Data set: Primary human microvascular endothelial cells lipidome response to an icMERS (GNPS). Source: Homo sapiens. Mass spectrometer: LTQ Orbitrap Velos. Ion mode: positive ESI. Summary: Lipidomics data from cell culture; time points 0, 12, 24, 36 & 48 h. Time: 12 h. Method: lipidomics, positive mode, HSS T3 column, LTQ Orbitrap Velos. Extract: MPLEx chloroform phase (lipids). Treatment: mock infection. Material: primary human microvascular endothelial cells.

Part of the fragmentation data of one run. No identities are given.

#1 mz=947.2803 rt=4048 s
613.6290 [32.6] / 614.5697 [19.9] / 649.6803 [19.1] / 875.9008 [20.4] / 876.8853 [21.2] / 883.9210 [25.2]
887.8524 [33.9] / 893.8152 [34.5] / 894.8159 [19.4] / 901.9642 [19.4] / 911.0499 [35.3] / 912.0289 [38.8]
928.9724 [100.0] / 929.9899 [62.7]

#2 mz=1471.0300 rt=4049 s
680.5450 [27.1] / 792.9421 [26.5] / 868.9141 [100.0] / 869.8820 [69.5] / 896.7467 [36.1] / 1000.8768 [33.3]
1110.9756 [39.8] / 1176.0300 [35.7] / 1187.0588 [31.2] / 1284.7927 [31.4] / 1297.4535 [44.0] / 1399.3013 [24.8]
1453.2959 [87.6] / 1453.8972 [35.3]

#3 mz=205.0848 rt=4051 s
100.0947 [91.9] / 108.1015 [100.0]

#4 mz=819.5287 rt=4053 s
184.0909 [4.0] / 291.3351 [1.2] / 321.9995 [16.8] / 361.4479 [1.2] / 389.4577 [1.3] / 445.5264 [58.0]
463.4724 [100.0] / 464.0978 [3.1] / 480.5873 [1.3] / 634.7123 [5.2] / 678.8246 [2.0] / 800.8900 [3.8]
802.0115 [12.8] / 802.6592 [11.3]

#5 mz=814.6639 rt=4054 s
95.0848 [5.5] / 109.1006 [4.7] / 184.0726 [100.0] / 185.0761 [8.0] / 313.2724 [51.0] / 339.2877 [51.8]
341.3035 [5.3] / 378.4078 [4.9] / 392.2906 [4.7] / 395.3499 [7.6] / 423.3813 [29.6] / 451.4125 [19.1]
476.3843 [9.0] / 502.3996 [10.0]

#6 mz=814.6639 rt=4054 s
184.0876 [17.1] / 339.2835 [12.4] / 364.2915 [24.3] / 392.2958 [41.7] / 420.3190 [12.9] / 423.3920 [17.7]
451.4409 [13.7] / 474.3984 [9.7] / 476.4156 [98.8] / 502.4143 [100.0] / 629.6097 [33.2] / 673.6432 [10.6]
795.8485 [8.6] / 796.7744 [49.0]

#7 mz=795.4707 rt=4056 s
184.1998 [4.3] / 339.9635 [14.8] / 393.4560 [4.3] / 403.4513 [44.7] / 421.4314 [100.0] / 493.5907 [1.9]
653.6386 [1.8] / 654.6847 [3.4] / 738.6577 [1.3] / 739.7208 [5.5] / 759.8377 [1.8] / 776.8707 [6.3]
777.8347 [13.9] / 778.5151 [23.1]

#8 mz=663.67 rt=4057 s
95.0848 [1.4] / 97.1010 [1.4] / 109.1007 [1.8] / 111.1159 [1.6] / 123.1154 [2.1] / 151.1472 [1.3]
169.1686 [1.3] / 439.1993 [3.3] / 495.2633 [67.3] / 518.5721 [1.1] / 551.3259 [100.0] / 593.3077 [1.2]
607.3880 [59.2] / 645.6759 [3.3]

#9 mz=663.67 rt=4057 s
551.3044 [14.7] / 607.3640 [100.0] / 608.2220 [2.4] / 627.7167 [1.9] / 644.8539 [1.2] / 645.7064 [16.4]
646.8267 [5.2]

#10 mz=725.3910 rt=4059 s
254.0574 [36.1] / 255.0517 [20.3] / 333.3669 [29.4] / 340.0284 [27.6] / 351.3668 [100.0] / 364.3013 [47.0]
365.3187 [29.1] / 454.4404 [11.0] / 481.5743 [10.0] / 516.6570 [14.5] / 669.6595 [29.3] / 706.8635 [41.2]
707.8165 [77.7] / 708.6025 [67.9]

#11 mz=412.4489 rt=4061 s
100.1115 [1.0] / 268.2984 [1.9] / 282.3143 [68.3] / 283.3219 [10.8] / 284.3297 [32.8] / 300.3246 [100.0]
366.4083 [1.9] / 368.4234 [3.8] / 412.4493 [87.1]

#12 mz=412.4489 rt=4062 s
268.3312 [1.7] / 283.3231 [56.2] / 284.3112 [35.1] / 300.3063 [100.0] / 300.9484 [3.3] / 368.4324 [7.6]

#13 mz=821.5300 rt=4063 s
322.0019 [21.6] / 322.9582 [6.2] / 324.1076 [15.3] / 445.4836 [62.5] / 463.5505 [89.6] / 464.5681 [44.0]
465.5042 [100.0] / 596.8037 [5.7] / 763.7557 [5.1] / 789.8787 [7.0] / 802.8644 [11.2] / 803.8951 [43.8]
804.5668 [59.0] / 813.4043 [5.9]

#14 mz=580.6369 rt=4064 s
282.3534 [9.7] / 296.3598 [21.0] / 301.3545 [10.4] / 314.3578 [35.2] / 324.3765 [20.3] / 328.3946 [66.8]
352.4324 [10.1] / 356.4278 [32.7] / 519.6017 [19.6] / 545.6525 [10.6] / 552.5627 [12.6] / 561.8625 [11.3]
562.7086 [100.0] / 563.6703 [67.3]

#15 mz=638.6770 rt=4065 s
313.3797 [2.9] / 562.7924 [5.6] / 563.7725 [9.6] / 576.6631 [2.9] / 577.8347 [6.1] / 578.7468 [3.3]
582.5385 [4.6] / 583.5344 [5.9] / 585.7228 [7.7] / 592.8708 [5.4] / 602.7339 [8.8] / 603.7773 [24.9]
620.7292 [100.0] / 621.7400 [54.1]

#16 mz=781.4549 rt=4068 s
319.3688 [1.5] / 339.9815 [17.0] / 389.4240 [43.0] / 390.4157 [1.8] / 392.3842 [2.6] / 407.4018 [100.0]
640.7728 [1.8] / 724.8463 [2.3] / 725.8015 [4.3] / 746.7850 [3.9] / 753.8229 [1.6] / 762.8970 [5.2]
763.8453 [17.4] / 764.5295 [24.6]

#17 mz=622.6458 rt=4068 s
95.0848 [2.4] / 109.1003 [3.5] / 111.1160 [1.8] / 123.1162 [4.2] / 267.2671 [15.8] / 282.3143 [4.7]
298.3093 [2.1] / 300.3250 [4.3] / 323.3297 [13.9] / 338.3763 [1.9] / 356.3872 [5.3] / 548.6093 [3.2]
604.6362 [44.0] / 622.6453 [100.0]

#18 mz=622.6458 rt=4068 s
167.1348 [4.4] / 267.3080 [6.6] / 300.3319 [2.3] / 356.4221 [3.8] / 529.6420 [2.0] / 548.7115 [4.1]
564.6862 [4.6] / 569.7426 [12.3] / 586.7308 [4.1] / 587.6967 [100.0] / 593.7520 [2.3] / 603.6875 [1.9]
604.7486 [53.1] / 605.6899 [37.9]

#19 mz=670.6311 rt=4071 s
296.3383 [10.0] / 369.3988 [16.7] / 397.3412 [12.1] / 525.5618 [58.9] / 539.7224 [44.0] / 553.6580 [14.3]
607.8245 [11.8] / 612.5526 [12.8] / 613.6899 [10.1] / 614.4860 [11.4] / 635.6234 [18.5] / 652.6277 [100.0]
653.4844 [66.8] / 654.5105 [9.7]

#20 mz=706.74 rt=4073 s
95.0848 [1.0] / 97.1006 [1.7] / 109.0998 [1.7] / 111.1164 [1.5] / 123.1161 [2.8] / 124.9990 [1.3]
125.1318 [1.2] / 184.0725 [100.0] / 266.2834 [1.3] / 398.3970 [1.6] / 688.7151 [3.5] / 706.7460 [18.5]

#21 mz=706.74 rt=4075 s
184.0552 [28.0] / 580.5911 [3.3] / 594.6192 [3.6] / 630.8406 [3.3] / 646.7002 [8.7] / 648.8279 [12.5]
660.7778 [4.5] / 661.8394 [3.6] / 670.8761 [7.0] / 671.7038 [9.1] / 674.8992 [2.9] / 688.7863 [100.0]
689.8341 [59.8] / 690.7310 [3.7]

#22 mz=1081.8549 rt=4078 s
473.3892 [32.6] / 668.1864 [12.2] / 669.5303 [16.0] / 779.8453 [11.6] / 780.6802 [17.1] / 781.5994 [34.0]
809.0386 [10.1] / 827.3099 [10.1] / 1022.1349 [35.3] / 1023.4579 [24.2] / 1062.9216 [14.8] / 1064.0129 [100.0]
1064.9115 [20.4] / 1067.6487 [15.1]

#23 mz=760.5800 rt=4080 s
184.0505 [100.0] / 436.4761 [3.7] / 496.4184 [2.1] / 504.4736 [2.1] / 522.4955 [2.5] / 606.6343 [2.6]
619.5919 [6.6] / 700.8495 [4.2] / 701.8541 [2.3] / 724.6987 [3.6] / 725.7398 [2.3] / 741.8615 [14.8]
742.8575 [34.7] / 743.8114 [9.9]

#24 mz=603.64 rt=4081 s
247.1989 [7.6] / 265.2271 [35.7] / 321.2998 [13.0] / 393.4160 [6.3] / 435.3962 [8.0] / 519.4955 [8.0]
529.6506 [9.4] / 545.5375 [10.6] / 547.5167 [7.3] / 561.6959 [8.7] / 567.5440 [6.6] / 584.7582 [6.5]
585.6155 [100.0] / 586.6271 [10.4]

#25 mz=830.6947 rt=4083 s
184.0514 [100.0] / 592.6144 [2.0] / 645.6893 [1.6] / 647.7745 [1.3] / 689.6920 [10.5] / 770.8738 [1.2]
772.8563 [1.2] / 812.0366 [2.0] / 812.8577 [7.6] / 813.7527 [1.9]

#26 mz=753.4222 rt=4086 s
340.0126 [8.3] / 361.4146 [14.2] / 365.3220 [1.9] / 379.3699 [37.7] / 392.3333 [5.4] / 393.3314 [3.9]
640.6825 [1.9] / 641.6404 [8.8] / 695.7573 [5.9] / 696.6934 [36.4] / 697.6830 [100.0] / 734.8522 [7.2]
735.7551 [18.4] / 736.4595 [14.2]

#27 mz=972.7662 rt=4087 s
353.1886 [12.5] / 355.3071 [14.0] / 383.2704 [23.2] / 399.3241 [12.7] / 439.4000 [37.6] / 467.3688 [100.0]
483.3379 [27.7] / 495.3903 [12.1] / 609.5292 [28.1] / 637.4984 [16.1] / 796.5881 [12.6] / 814.7455 [15.6]
938.7556 [12.3] / 954.9641 [11.8]

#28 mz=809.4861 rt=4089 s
183.9852 [1.3] / 277.2872 [1.3] / 305.2913 [1.5] / 319.3856 [1.6] / 321.2890 [1.0] / 333.3659 [1.4]
339.9716 [16.1] / 417.4613 [51.2] / 435.4380 [100.0] / 436.4007 [1.1] / 753.6764 [2.3] / 791.1543 [4.2]
792.3400 [19.9]

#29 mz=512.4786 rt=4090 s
300.3524 [100.0] / 495.5236 [45.9]

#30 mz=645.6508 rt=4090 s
95.0848 [65.1] / 97.1004 [55.9] / 109.1005 [100.0] / 111.1161 [44.0] / 123.1162 [93.6] / 125.1318 [20.2]
137.1317 [77.5] / 151.1474 [44.5] / 155.1058 [20.3] / 165.1263 [19.9] / 165.1630 [31.4] / 179.1787 [25.8]
183.1370 [33.8] / 627.6430 [32.3]

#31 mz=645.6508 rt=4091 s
393.3298 [9.5] / 407.3941 [8.0] / 421.3762 [8.7] / 435.4045 [8.8] / 449.4318 [8.7] / 463.4641 [9.9]
477.4638 [9.9] / 491.5037 [9.8] / 505.5018 [9.9] / 519.5432 [10.8] / 547.5912 [9.2] / 561.6218 [10.8]
609.6595 [10.0] / 627.6877 [100.0]

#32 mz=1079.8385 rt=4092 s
525.6979 [16.5] / 539.6749 [21.9] / 540.6582 [31.7] / 553.7706 [20.8] / 555.0253 [40.6] / 667.5031 [32.2]
779.7071 [53.6] / 891.4622 [22.4] / 1020.0701 [24.3] / 1022.0614 [19.5] / 1036.1941 [21.5] / 1043.9613 [23.3]
1061.2688 [21.4] / 1062.1542 [100.0]

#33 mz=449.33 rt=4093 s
100.1139 [21.6] / 179.1832 [11.6] / 289.1003 [41.5] / 290.1512 [68.1] / 291.1687 [100.0] / 308.1808 [25.8]
309.2370 [35.9] / 323.3327 [7.2] / 365.4409 [5.9] / 391.4129 [10.8] / 403.4521 [6.6] / 413.4427 [11.1]
431.3823 [60.3] / 432.4724 [6.3]

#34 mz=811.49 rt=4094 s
184.0973 [3.6] / 319.3932 [2.7] / 339.9433 [18.7] / 340.9832 [5.0] / 341.9619 [16.0] / 417.4511 [52.1]
418.5065 [36.2] / 419.4598 [42.0] / 435.4105 [100.0] / 436.4604 [78.7] / 437.4733 [82.4] / 792.9621 [12.0]
793.8901 [32.7] / 794.5468 [32.3]

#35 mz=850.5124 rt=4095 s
183.9911 [78.9] / 495.5016 [30.5] / 551.5195 [22.3] / 563.5037 [23.7] / 576.5789 [21.8] / 577.4781 [30.5]
633.6032 [27.5] / 709.6740 [33.4] / 791.7191 [19.5] / 794.7247 [47.9] / 815.8666 [66.5] / 832.0261 [37.6]
832.8640 [100.0] / 833.8981 [48.8]

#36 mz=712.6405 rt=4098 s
411.4182 [3.0] / 439.4464 [55.5] / 440.1923 [1.4] / 467.4649 [80.1] / 468.2124 [2.2] / 495.5038 [100.0]
496.2150 [2.0] / 523.5373 [9.8] / 694.7996 [1.6]

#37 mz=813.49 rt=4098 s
183.9970 [63.5] / 342.0679 [20.6] / 343.0385 [8.7] / 417.4652 [18.9] / 419.4786 [42.6] / 420.4877 [7.2]
435.4555 [19.5] / 436.4828 [70.6] / 437.4596 [77.9] / 438.4564 [25.6] / 628.6977 [10.7] / 794.9819 [26.8]
795.8265 [100.0] / 796.7167 [32.2]

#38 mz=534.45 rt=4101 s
264.3064 [10.0] / 265.3275 [10.8] / 266.2539 [100.0] / 294.3517 [22.3] / 296.3386 [15.8] / 308.3747 [61.4]
324.3799 [7.1] / 336.4143 [9.0] / 476.5414 [9.6] / 490.5380 [17.7] / 504.5560 [75.3] / 506.5767 [27.2]
516.6307 [53.9] / 517.4815 [24.8]

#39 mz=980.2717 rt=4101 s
147.0649 [24.1] / 149.0440 [69.0] / 207.0314 [19.1] / 221.0832 [86.4] / 225.0417 [46.9] / 239.0941 [29.8]
281.0495 [100.0] / 285.0080 [26.4] / 299.0601 [68.7] / 341.0157 [86.5] / 355.0682 [85.4] / 359.0265 [61.4]
415.0350 [45.2] / 429.0857 [22.5]

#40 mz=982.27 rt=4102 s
147.0649 [29.2] / 149.0440 [74.5] / 221.0832 [91.6] / 225.0421 [46.0] / 281.0497 [100.0] / 282.0501 [29.2]
299.0604 [57.4] / 341.0155 [73.7] / 342.0163 [28.9] / 343.0143 [28.1] / 355.0684 [66.5] / 356.0683 [30.3]
359.0265 [49.7] / 360.0263 [26.0]

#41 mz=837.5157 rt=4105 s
184.0847 [4.9] / 524.7138 [5.1] / 651.6781 [3.8] / 652.7302 [19.6] / 696.7144 [4.8] / 725.7319 [9.2]
749.6206 [2.4] / 778.8157 [10.2] / 779.9096 [2.4] / 781.7672 [100.0] / 791.7966 [2.7] / 819.0022 [10.5]
819.9120 [34.5] / 820.6322 [14.3]

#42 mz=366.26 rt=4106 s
123.1144 [12.9] / 279.1562 [12.7] / 296.2808 [22.1] / 306.2634 [12.6] / 309.1945 [33.9] / 311.3120 [17.5]
320.3109 [8.9] / 321.3524 [32.6] / 322.3658 [19.8] / 330.2121 [10.6] / 331.3222 [13.1] / 334.7884 [9.4]
348.3091 [100.0] / 349.2967 [35.3]

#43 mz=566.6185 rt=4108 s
125.1310 [2.8] / 139.1606 [2.4] / 153.1478 [3.2] / 282.3541 [6.9] / 298.3470 [2.9] / 300.3718 [31.3]
370.4379 [38.1] / 520.6602 [3.1] / 524.6700 [1.8] / 536.6699 [3.1] / 547.9146 [4.3] / 548.9188 [22.0]
549.6702 [100.0] / 550.3801 [1.9]

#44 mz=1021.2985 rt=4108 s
525.6394 [10.9] / 586.6326 [9.8] / 613.6262 [10.9] / 614.6304 [27.7] / 615.7372 [10.6] / 631.5510 [8.0]
935.1221 [8.5] / 962.0516 [10.6] / 964.0389 [20.2] / 964.8261 [10.1] / 978.7986 [11.5] / 986.0729 [17.5]
1004.1789 [100.0] / 1005.1217 [65.0]

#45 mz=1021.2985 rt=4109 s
408.2821 [39.3] / 496.7012 [47.6] / 497.5950 [34.0] / 524.6020 [35.3] / 525.7085 [45.3] / 613.5638 [75.3]
614.6044 [44.4] / 630.5909 [42.7] / 631.4535 [19.7] / 658.5153 [28.8] / 766.6329 [26.1] / 960.7106 [27.5]
1002.9997 [76.4] / 1004.0035 [100.0]

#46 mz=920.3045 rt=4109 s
147.0651 [11.4] / 149.0440 [38.7] / 184.0723 [46.4] / 207.0311 [22.8] / 221.0832 [100.0] / 225.0419 [58.8]
239.0938 [30.8] / 281.0497 [39.6] / 295.1014 [18.7] / 299.0599 [24.0] / 355.0688 [9.9] / 369.1189 [6.7]
550.5886 [14.0] / 637.4748 [5.2]

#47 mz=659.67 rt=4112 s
295.3247 [8.6] / 309.2211 [7.8] / 323.2789 [8.0] / 337.4089 [9.1] / 351.3162 [8.4] / 365.3642 [8.7]
379.3530 [8.2] / 393.3864 [8.8] / 407.3886 [7.9] / 435.4071 [7.5] / 477.4841 [7.7] / 603.6854 [7.6]
623.6642 [11.2] / 641.6730 [100.0]

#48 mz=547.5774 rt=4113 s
151.1936 [24.0] / 193.1727 [15.1] / 265.3150 [14.7] / 365.3887 [11.3] / 393.4021 [11.6] / 407.4715 [9.9]
421.4971 [9.8] / 435.4636 [12.0] / 463.4896 [10.3] / 474.4798 [20.6] / 477.5349 [13.0] / 529.5652 [93.8]
530.5537 [34.6] / 547.5799 [100.0]

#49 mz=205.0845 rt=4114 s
109.0998 [96.2] / 126.1151 [61.1] / 134.9109 [63.1] / 149.1314 [68.8] / 175.9554 [62.8] / 199.9101 [60.7]
205.0872 [100.0]

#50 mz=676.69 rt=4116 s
364.4077 [2.3] / 410.4918 [2.0] / 616.7455 [2.0] / 618.7704 [2.6] / 620.6714 [5.9] / 623.6105 [2.3]
630.7307 [3.5] / 640.7845 [5.5] / 641.7172 [15.0] / 644.8085 [4.7] / 646.7830 [1.6] / 648.8251 [4.6]
658.7733 [66.2] / 659.7475 [100.0]

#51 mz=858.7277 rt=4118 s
184.0676 [100.0] / 184.9405 [1.4] / 602.5601 [1.5] / 620.5317 [3.3] / 673.6379 [3.0] / 717.7376 [44.6]
798.8169 [3.3] / 799.8659 [1.5] / 800.8196 [2.0] / 812.9027 [1.2] / 823.0536 [1.3] / 839.8582 [4.3]
840.8456 [13.6] / 841.8304 [1.5]

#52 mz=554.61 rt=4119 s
296.3301 [26.4] / 297.3334 [35.1] / 298.3366 [4.9] / 300.3248 [3.2] / 301.3281 [4.1] / 535.5987 [19.3]
536.6022 [6.3] / 554.6119 [100.0]

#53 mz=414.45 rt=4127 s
358.4355 [100.0] / 359.0745 [2.4]

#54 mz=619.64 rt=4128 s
353.2876 [8.3] / 479.5045 [4.0] / 521.3987 [3.3] / 535.5995 [4.2] / 559.6108 [3.7] / 561.6022 [25.1]
563.5909 [4.8] / 569.6181 [9.6] / 577.6793 [8.0] / 583.6042 [9.0] / 587.5994 [11.7] / 601.6150 [100.0]
602.6653 [28.8] / 619.6357 [69.8]

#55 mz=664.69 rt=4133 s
167.1982 [2.2] / 282.2604 [2.4] / 340.3616 [4.6] / 436.5307 [2.9] / 551.7115 [2.0] / 552.4316 [4.6]
590.6550 [4.3] / 607.4600 [4.6] / 608.3926 [38.3] / 611.6868 [10.0] / 629.6120 [100.0] / 630.7010 [2.4]
646.7027 [26.7] / 647.6585 [34.2]

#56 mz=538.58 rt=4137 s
282.3530 [23.3] / 520.6712 [100.0] / 521.6062 [45.6]

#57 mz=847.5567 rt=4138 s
184.1215 [3.2] / 321.9462 [12.4] / 333.2927 [1.6] / 361.3570 [1.8] / 377.3797 [1.5] / 473.5391 [61.8]
489.8207 [1.4] / 491.4874 [100.0] / 591.6141 [1.6] / 662.6682 [8.0] / 786.7816 [1.8] / 828.7740 [5.1]
829.7977 [10.4] / 830.5591 [10.8]

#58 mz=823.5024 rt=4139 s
184.1460 [2.8] / 335.1936 [1.9] / 339.9707 [11.6] / 421.5010 [4.0] / 449.4679 [100.0] / 568.4943 [1.8]
764.7264 [2.8] / 765.8616 [3.5] / 766.8738 [2.4] / 767.8254 [12.0] / 795.8948 [2.9] / 805.2429 [10.8]
805.9669 [21.9] / 806.5991 [17.6]

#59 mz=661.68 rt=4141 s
95.0849 [59.1] / 97.1005 [44.7] / 107.0850 [23.5] / 109.1006 [96.0] / 111.1162 [44.2] / 121.1005 [37.0]
123.1163 [100.0] / 125.1317 [23.6] / 135.1163 [23.6] / 137.1319 [55.4] / 149.1320 [40.7] / 151.1476 [45.2]
163.1472 [22.5] / 643.6732 [33.6]

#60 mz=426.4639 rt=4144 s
100.1116 [1.1] / 114.1271 [1.2] / 128.1430 [0.9] / 254.2834 [1.0] / 268.2987 [0.9] / 282.3147 [1.3]
324.3604 [2.0] / 338.3767 [81.5] / 339.3844 [6.4] / 340.3925 [7.2] / 356.3874 [62.7] / 382.4392 [3.2]
426.4650 [100.0]

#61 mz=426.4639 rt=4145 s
324.4367 [2.2] / 338.4659 [100.0] / 339.4049 [54.3] / 340.4939 [5.8] / 356.4188 [58.6] / 382.5175 [3.5]

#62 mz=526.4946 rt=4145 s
269.3020 [0.7] / 297.3340 [0.6] / 356.3869 [0.6] / 507.5676 [0.7] / 526.4957 [100.0]

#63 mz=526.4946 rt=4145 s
356.4086 [100.0]

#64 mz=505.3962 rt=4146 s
123.0919 [6.0] / 141.1773 [4.6] / 151.1910 [7.3] / 207.1460 [4.7] / 281.2972 [7.4] / 333.4046 [6.0]
377.4253 [6.5] / 379.3416 [4.6] / 407.4474 [5.4] / 428.0236 [4.9] / 433.8712 [5.5] / 477.3150 [7.7]
487.5014 [100.0] / 488.4028 [34.6]

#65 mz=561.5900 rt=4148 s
123.0677 [10.0] / 165.1322 [11.3] / 337.3542 [10.1] / 351.3485 [12.6] / 365.4422 [10.6] / 379.4473 [14.1]
393.4809 [13.0] / 421.4266 [11.8] / 435.5335 [11.9] / 449.4799 [12.4] / 463.4786 [14.3] / 477.4891 [13.5]
491.4987 [11.6] / 543.5459 [100.0]

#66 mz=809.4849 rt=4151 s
184.0569 [13.5] / 339.9794 [17.0] / 417.4054 [55.0] / 435.3890 [100.0] / 539.3158 [7.2] / 735.6736 [11.4]
749.5257 [14.1] / 750.5761 [6.3] / 752.7693 [5.8] / 753.6697 [7.5] / 781.7473 [9.7] / 790.9521 [23.8]
791.7766 [55.7] / 792.6334 [24.2]

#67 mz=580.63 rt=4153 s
268.2988 [2.0] / 272.2939 [1.0] / 282.3144 [2.6] / 296.3299 [7.9] / 300.3247 [17.0] / 324.3611 [4.4]
325.3637 [0.6] / 328.3558 [1.3] / 352.3921 [1.9] / 356.3872 [1.0] / 408.4177 [0.6] / 561.6141 [1.2]
562.6262 [5.2] / 580.6354 [100.0]

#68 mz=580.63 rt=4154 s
282.3536 [10.5] / 296.3611 [20.9] / 300.3284 [100.0] / 301.3114 [14.3] / 324.3272 [11.5] / 342.3449 [8.2]
356.3787 [8.5] / 370.3313 [7.4] / 561.7037 [9.7] / 562.6949 [81.4] / 563.6007 [95.5]

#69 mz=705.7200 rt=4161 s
184.0581 [10.4] / 383.3605 [2.4] / 579.5775 [3.1] / 631.8054 [2.7] / 645.6978 [6.4] / 646.6223 [2.7]
647.7381 [2.8] / 669.8059 [10.6] / 670.8009 [4.2] / 671.8114 [2.3] / 673.8408 [3.8] / 686.9481 [4.0]
687.8593 [100.0] / 688.8212 [33.7]

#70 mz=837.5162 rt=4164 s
305.3752 [1.3] / 333.3233 [1.5] / 339.9595 [14.5] / 347.3187 [1.6] / 349.2180 [1.4] / 361.3471 [1.4]
445.4716 [54.9] / 463.4435 [100.0] / 652.6447 [1.5] / 780.6721 [1.9] / 781.6914 [3.1] / 818.6041 [1.3]
819.9357 [10.1] / 820.5576 [8.7]

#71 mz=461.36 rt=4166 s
85.0702 [49.5] / 99.0781 [45.1] / 141.0954 [93.3] / 149.0103 [9.8] / 155.1397 [58.3] / 167.1127 [3.2]
191.2053 [3.1] / 289.1615 [100.0] / 293.3189 [3.3] / 303.0933 [97.0] / 307.1729 [52.1] / 321.2067 [35.4]
443.3322 [19.3] / 444.3180 [6.1]

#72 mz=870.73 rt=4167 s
95.0848 [6.0] / 97.1006 [2.9] / 109.1004 [6.2] / 123.1161 [2.6] / 184.0724 [100.0] / 239.2364 [3.6]
313.2715 [2.9] / 367.2846 [2.5] / 425.3245 [4.9] / 439.3398 [6.5] / 467.3705 [8.2] / 523.4695 [13.9]
551.5005 [14.1] / 852.8643 [2.8]

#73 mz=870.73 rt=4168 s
425.3699 [12.6] / 437.3813 [11.7] / 439.3926 [32.6] / 455.3209 [14.1] / 467.4160 [26.9] / 483.3611 [17.0]
495.4522 [14.4] / 523.5115 [65.7] / 551.5123 [100.0] / 669.6274 [13.9] / 683.6475 [14.7] / 711.7045 [17.8]
852.9821 [24.7] / 853.8552 [28.3]

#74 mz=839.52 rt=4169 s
340.0883 [15.0] / 341.0145 [8.8] / 342.0624 [12.0] / 445.5213 [48.6] / 446.5450 [28.6] / 447.5166 [53.8]
462.8987 [8.0] / 463.5331 [87.2] / 465.5323 [100.0] / 654.7363 [8.8] / 762.5059 [14.3] / 792.6522 [21.3]
820.9338 [5.8] / 822.2880 [53.1]

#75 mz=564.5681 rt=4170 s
270.3246 [2.9] / 282.3171 [3.0] / 298.3308 [100.0] / 308.3442 [2.1] / 326.3412 [8.6] / 354.3683 [2.1]
546.6511 [1.2]

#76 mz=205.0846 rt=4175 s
91.4425 [83.0] / 102.4232 [100.0] / 110.2809 [81.4] / 137.7630 [93.5] / 147.7872 [86.0] / 159.4950 [93.0]

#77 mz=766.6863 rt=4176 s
467.4623 [51.9] / 493.5076 [28.8] / 495.5203 [82.2] / 507.4936 [5.2] / 509.5193 [6.7] / 521.5422 [100.0]
522.2048 [2.6] / 523.5247 [19.1] / 535.6197 [3.0] / 549.5654 [29.9] / 577.6021 [17.0] / 625.6023 [3.1]
748.9965 [2.8] / 749.7820 [15.7]

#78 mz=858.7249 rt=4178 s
184.0365 [100.0] / 601.6423 [1.2] / 602.6414 [2.2] / 620.5759 [2.5] / 630.8543 [1.3] / 673.7408 [2.0]
717.7097 [4.6] / 784.8818 [1.6] / 798.7986 [2.6] / 822.9775 [1.9] / 827.0081 [1.3] / 840.0887 [6.5]
840.9178 [17.1] / 841.8849 [3.1]

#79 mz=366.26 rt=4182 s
139.0436 [29.3] / 197.0598 [100.0] / 212.1983 [35.9] / 348.7484 [45.2] / 361.0613 [38.2] / 366.2589 [99.6]

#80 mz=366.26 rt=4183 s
83.1147 [13.7] / 159.1765 [14.7] / 161.1302 [10.3] / 240.2301 [21.7] / 241.2631 [21.1] / 267.2300 [12.4]
308.9571 [59.4] / 311.3223 [34.1] / 324.3780 [20.3] / 331.3411 [26.6] / 338.2548 [12.1] / 340.2286 [11.6]
348.4016 [100.0] / 349.4312 [62.6]

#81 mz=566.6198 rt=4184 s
282.3273 [15.6] / 296.2818 [11.5] / 300.3491 [59.5] / 310.3773 [10.0] / 356.3896 [15.2] / 548.6239 [100.0]
549.6267 [73.4]

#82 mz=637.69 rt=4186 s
259.2041 [29.5] / 300.3246 [23.7] / 301.3273 [18.6] / 314.1749 [5.2] / 333.2959 [4.9] / 337.1346 [4.8]
379.9639 [5.2] / 387.0838 [5.5] / 447.8733 [5.9] / 581.2418 [26.3] / 589.2213 [4.4] / 591.6240 [100.0]
619.6494 [8.0] / 620.6672 [5.0]

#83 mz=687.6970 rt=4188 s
95.0848 [72.2] / 97.1005 [35.0] / 109.1005 [100.0] / 111.1163 [32.0] / 113.0590 [19.6] / 121.1005 [21.2]
123.1162 [86.6] / 135.1164 [17.1] / 137.0954 [15.7] / 137.1319 [69.8] / 151.1474 [32.1] / 165.1266 [16.9]
165.1628 [20.1] / 179.1787 [15.6]

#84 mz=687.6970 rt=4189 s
365.4516 [7.9] / 379.3560 [7.5] / 407.4211 [9.2] / 435.5312 [8.6] / 449.4456 [8.4] / 477.4868 [8.9]
505.6595 [8.3] / 519.6307 [8.4] / 533.5911 [7.2] / 547.6172 [8.0] / 561.5764 [8.5] / 603.7634 [9.5]
651.7493 [9.7] / 669.7698 [100.0]

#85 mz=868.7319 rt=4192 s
267.1864 [4.2] / 285.2050 [8.5] / 311.2524 [1.8] / 313.2558 [2.0] / 521.4186 [2.0] / 547.5256 [5.6]
549.4958 [100.0] / 569.4429 [7.9] / 595.4785 [10.8] / 597.4984 [13.7] / 603.6165 [2.1] / 623.5025 [8.5]
833.8162 [2.7] / 851.6868 [51.9]

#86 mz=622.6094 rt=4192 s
267.3218 [9.9] / 282.3494 [100.0] / 298.3359 [6.0] / 300.3287 [8.2] / 370.3703 [24.7] / 398.3852 [4.7]
591.7343 [13.7] / 592.7001 [6.2] / 604.7098 [29.1] / 605.6729 [20.7]

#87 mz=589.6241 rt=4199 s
151.1727 [13.9] / 179.1744 [6.9] / 193.1827 [9.6] / 309.3785 [7.9] / 379.4104 [10.4] / 393.4180 [11.3]
407.5027 [8.3] / 421.5184 [12.2] / 449.5017 [8.7] / 463.5260 [12.0] / 477.5803 [10.8] / 505.5878 [14.4]
519.5879 [10.2] / 571.6425 [100.0]

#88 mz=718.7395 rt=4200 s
184.0277 [2.7] / 575.8062 [1.6] / 577.5875 [7.6] / 660.8752 [1.7] / 662.7892 [4.8] / 665.9285 [1.6]
672.8467 [1.7] / 682.7817 [2.8] / 683.7984 [8.1] / 686.8198 [2.8] / 699.9084 [2.3] / 700.8406 [29.1]
701.7911 [100.0] / 702.4095 [1.8]

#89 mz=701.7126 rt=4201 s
295.2196 [8.0] / 309.2638 [7.6] / 323.2690 [8.3] / 337.2791 [8.2] / 351.3134 [8.3] / 365.3521 [9.9]
393.3506 [8.3] / 407.3945 [9.2] / 435.4391 [7.3] / 449.4707 [9.1] / 491.4575 [7.8] / 533.4976 [7.9]
665.7343 [9.7] / 683.7225 [100.0]

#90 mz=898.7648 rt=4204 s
437.3685 [13.5] / 439.3821 [14.2] / 465.4130 [35.6] / 467.3773 [60.5] / 483.3424 [15.6] / 523.4498 [13.4]
551.5319 [100.0] / 579.5065 [9.2] / 711.6655 [21.3] / 721.6642 [14.6] / 722.6563 [40.3] / 864.8047 [10.4]
880.9805 [10.6] / 881.8150 [16.9]

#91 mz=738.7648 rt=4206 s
378.3598 [12.9] / 439.4418 [19.8] / 521.5461 [12.4] / 650.8691 [14.4] / 673.8878 [15.5] / 675.8201 [15.9]
680.7801 [12.0] / 682.7137 [11.9] / 685.9608 [21.2] / 703.1721 [12.0] / 703.9208 [33.5] / 720.1843 [11.5]
720.8629 [100.0] / 721.7546 [53.3]
